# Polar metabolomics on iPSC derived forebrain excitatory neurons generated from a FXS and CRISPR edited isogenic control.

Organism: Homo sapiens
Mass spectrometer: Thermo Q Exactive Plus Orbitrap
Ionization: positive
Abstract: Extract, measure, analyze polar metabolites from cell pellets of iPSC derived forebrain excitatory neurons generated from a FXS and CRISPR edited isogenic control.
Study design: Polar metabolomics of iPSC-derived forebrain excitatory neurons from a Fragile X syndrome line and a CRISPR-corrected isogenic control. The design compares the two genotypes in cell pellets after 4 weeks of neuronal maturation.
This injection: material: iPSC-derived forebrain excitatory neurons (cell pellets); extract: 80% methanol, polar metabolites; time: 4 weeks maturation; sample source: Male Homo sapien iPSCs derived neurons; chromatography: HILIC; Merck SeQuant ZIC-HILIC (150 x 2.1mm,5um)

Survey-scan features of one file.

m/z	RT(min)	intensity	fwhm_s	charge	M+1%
180.077	5.67	5.0e6	17	1	10
199.084	5.67	3.1e6	17	-	-
450.193	5.67	1.2e6	26	1	17
93.045	5.67	1.1e6	16	-	-
284.163	5.67	1.1e6	18	-	-
477.204	5.69	4.1e7	16	1	18
86.097	5.69	3.6e7	4	1	10
239.093	5.69	2.9e6	18	-	-
242.105	5.69	1.7e6	18	-	-
239.089	5.69	1.0e6	18	-	-
533.124	5.69	8.5e5	24	-	-
174.149	5.69	7.5e5	14	-	-
239.071	5.69	6.2e5	7	-	-
715.302	5.71	1.5e6	16	1	29
239.106	5.74	4.2e8	18	1	8
86.097	5.74	6.7e7	9	1	6
204.123	5.74	1.0e7	17	1	10
370.200	5.74	5.9e6	17	1	17
106.087	5.74	6.6e5	16	-	-
240.104	5.76	2.6e6	17	-	-
297.159	5.76	4.9e5	21	-	-
133.105	5.79	7.0e6	10	1	3
239.129	5.79	5.3e5	9	-	-
239.126	5.79	4.6e5	20	-	-
132.102	5.81	1.1e8	17	1	6
120.081	5.81	6.2e5	30	-	-
86.097	5.83	7.0e7	11	1	0
87.100	5.83	4.0e6	14	-	-
277.062	5.83	3.2e6	30	1	8
737.285	5.83	2.7e6	24	1	27
975.383	5.86	6.2e5	23	1	44
132.106	5.86	5.3e5	17	-	-
104.107	5.93	5.6e6	48	-	-
499.187	5.93	4.6e6	29	1	18
133.032	5.93	3.1e6	14	1	7
168.069	5.93	2.4e6	19	-	-
443.195	5.93	2.1e6	10	1	18
116.071	5.93	1.3e6	40	-	-
127.087	5.93	1.2e6	30	-	-
104.053	5.93	1.0e6	14	-	-
